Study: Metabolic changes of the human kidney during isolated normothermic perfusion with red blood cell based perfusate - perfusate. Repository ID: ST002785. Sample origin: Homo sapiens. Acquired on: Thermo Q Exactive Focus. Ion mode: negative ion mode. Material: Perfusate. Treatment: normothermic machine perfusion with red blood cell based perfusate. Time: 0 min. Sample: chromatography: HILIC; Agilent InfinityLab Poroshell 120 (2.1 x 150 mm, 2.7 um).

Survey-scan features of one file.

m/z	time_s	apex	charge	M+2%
163.912	19	3.1e5	-	-
165.935	19	3.1e5	-	-
360.742	19	3.0e5	-	-
249.970	19	2.8e5	-	-
438.686	19	2.8e5	1	-
149.060	19	2.7e5	-	-
356.744	19	2.6e5	-	-
259.864	19	2.5e5	-	-
462.669	19	2.4e5	1	44
359.743	19	2.3e5	-	-
138.019	19	2.2e5	-	-
348.898	19	2.0e5	-	-
165.055	19	1.9e5	-	-
461.668	19	1.8e5	-	-
614.558	19	1.8e5	1	-
456.670	19	1.7e5	1	76
562.594	19	1.7e5	1	35
459.669	19	1.6e5	-	-
412.715	19	1.6e5	-	-
239.059	19	1.6e5	-	-
201.055	19	1.5e5	-	-
108.922	19	1.5e5	-	-
261.838	19	1.5e5	-	-
163.917	19	1.5e5	-	-
642.550	19	1.5e5	1	-
147.045	19	1.4e5	-	-
193.050	19	1.4e5	-	-
300.979	19	1.3e5	-	-
100.933	19	1.2e5	-	-
561.594	19	1.1e5	-	-
141.923	19	1.1e5	-	-
560.594	19	1.1e5	-	-
241.087	19	1.1e5	-	-
264.968	19	1.0e5	-	-
207.066	19	1.0e5	-	-
179.035	19	1.0e5	-	-
165.040	19	9.9e4	-	-
177.055	19	9.2e4	-	-
242.850	19	9.2e4	-	-
556.595	19	8.1e4	-	-
211.076	19	8.0e4	-	-
425.102	19	7.9e4	-	-
661.518	19	7.8e4	-	-
315.770	19	7.3e4	-	-
191.071	19	7.2e4	-	-
346.992	19	7.0e4	-	-
228.066	19	6.3e4	-	-
436.691	19	6.2e4	-	-
150.056	19	5.7e4	-	-
164.071	19	5.4e4	-	-
141.092	19	5.3e4	-	-
512.640	19	5.0e4	-	-
153.019	19	4.8e4	-	-
542.625	19	4.6e4	-	-
140.932	19	3.9e4	-	-
200.903	19	3.0e5	-	-
415.695	19	2.6e5	-	-
203.904	19	2.6e5	-	-
338.760	19	2.4e5	-	-
498.632	19	2.2e5	-	-
264.820	19	2.1e5	-	-
697.480	19	2.1e5	1	-
219.175	19	1.9e5	-	-
300.775	19	1.9e5	-	-
312.790	19	1.9e5	-	-
106.926	19	1.9e5	-	-
200.850	19	1.8e5	-	-
460.668	19	1.7e5	-	-
261.860	19	1.6e5	-	-
361.743	19	1.6e5	-	-
258.818	19	1.6e5	-	-
156.944	19	1.5e5	-	-
138.890	19	1.4e5	-	-
198.931	19	1.4e5	-	-
125.900	19	1.4e5	-	-
358.743	19	1.3e5	-	-
258.865	19	1.2e5	-	-
597.556	19	1.2e5	1	-
199.076	19	1.1e5	-	-
113.926	19	1.1e5	-	-
149.024	19	1.1e5	-	-
197.856	19	1.0e5	-	-
179.071	19	1.0e5	-	-
257.846	19	9.9e4	-	-
339.760	19	9.6e4	-	-
559.594	19	9.1e4	-	-
142.924	19	9.0e4	-	-
143.071	19	9.0e4	-	-
186.925	19	9.0e4	-	-
660.518	19	8.7e4	-	-
187.051	19	8.6e4	-	-
100.926	19	7.5e4	-	-
297.781	19	7.5e4	-	-
169.087	19	7.4e4	-	-
245.082	19	7.4e4	-	-
662.517	19	7.1e4	-	-
297.152	19	6.9e4	-	-
215.138	19	6.6e4	-	-
221.081	19	6.6e4	-	-
255.066	19	6.2e4	-	-
193.087	19	6.2e4	-	-
181.050	19	6.1e4	-	-
155.071	19	6.1e4	-	-
257.045	19	6.0e4	-	-
263.818	19	5.9e4	-	-
181.014	19	5.7e4	-	-
585.852	19	5.0e4	-	-
183.102	19	4.9e4	-	-
173.081	19	4.9e4	-	-
213.851	19	4.5e4	-	-
321.076	19	4.4e4	-	-
664.517	19	4.1e4	-	-
241.050	19	4.0e4	-	-
360.785	20	1.5e5	-	-
81.046	20	1.2e5	-	-
161.108	20	1.2e5	-	-
238.815	20	1.2e5	-	-
145.050	20	8.2e4	-	-
335.745	20	6.6e4	-	-
442.700	20	5.9e4	-	-
177.092	20	5.7e4	-	-
659.519	20	5.5e4	-	-
200.858	20	4.8e4	-	-
603.864	20	4.4e4	-	-
187.097	20	4.4e4	-	-
558.595	20	3.9e4	-	-
206.906	20	2.3e5	-	-
147.946	20	1.0e5	-	-
233.825	20	7.5e4	-	-
336.766	20	4.8e4	-	-
155.046	20	3.6e4	-	-
367.357	20	3.3e4	-	-
156.921	20	1.5e5	-	-
315.254	20	1.0e5	-	-
138.910	20	7.6e4	-	-
396.754	20	5.7e4	-	-
339.837	20	4.2e4	-	-
334.745	21	1.7e5	-	-
538.611	21	1.0e5	-	-
235.120	21	6.7e4	-	-
209.129	21	6.6e4	-	-
150.111	21	6.6e4	-	-
638.535	21	5.0e4	-	-
189.139	21	1.3e5	-	-
175.124	21	8.5e4	-	-
281.983	21	3.6e4	-	-
214.071	22	2.9e5	-	-
201.122	22	8.9e4	-	-
357.863	22	3.7e4	-	-
420.752	22	3.3e4	-	-
122.024	22	4.8e4	-	-
116.895	23	1.3e5	-	-
194.093	23	5.4e4	-	-
238.912	23	8.8e4	-	-
96.986	23	7.4e4	-	-
125.900	23	6.3e4	-	-
96.977	24	4.8e4	-	-
214.081	24	3.3e4	-	-
221.104	24	2.1e5	-	-
416.815	24	6.3e4	-	-
162.931	24	6.0e4	-	-
192.077	24	4.5e4	-	-
96.986	25	6.1e4	-	-
112.001	25	3.8e4	-	-
161.935	25	1.7e5	-	-
145.077	25	1.3e5	-	-
292.836	25	2.2e5	-	-
148.096	27	1.0e5	-	-
156.012	27	4.0e4	-	-
87.045	27	1.6e5	-	-
315.893	27	4.0e4	-	-
340.795	27	1.9e5	-	-
339.796	27	1.0e5	-	-
96.986	27	6.9e4	-	-
162.982	27	5.9e4	-	-
297.828	27	3.8e4	-	-
151.043	27	3.7e4	-	-
210.088	28	1.5e5	-	-
338.794	28	1.4e5	-	-
337.796	28	1.3e5	-	-
342.798	28	7.9e4	-	-
316.889	28	1.3e5	1	-
174.887	28	4.2e4	-	-
336.795	28	7.1e4	-	-
223.872	29	4.0e4	-	-
341.795	29	3.4e4	-	-
76.970	30	6.3e4	-	-
125.900	30	4.4e4	-	-
334.797	30	1.1e5	-	-
221.874	30	5.5e4	-	-
394.867	31	7.2e4	-	-
163.008	32	3.2e4	-	-
83.033	32	9.9e4	-	-
96.986	32	7.1e4	-	-
264.944	35	3.5e4	-	-
239.871	35	8.0e4	-	-
143.915	35	5.3e4	-	-
196.853	36	5.7e4	-	-
194.856	38	6.4e4	-	-
240.870	38	1.9e5	-	-
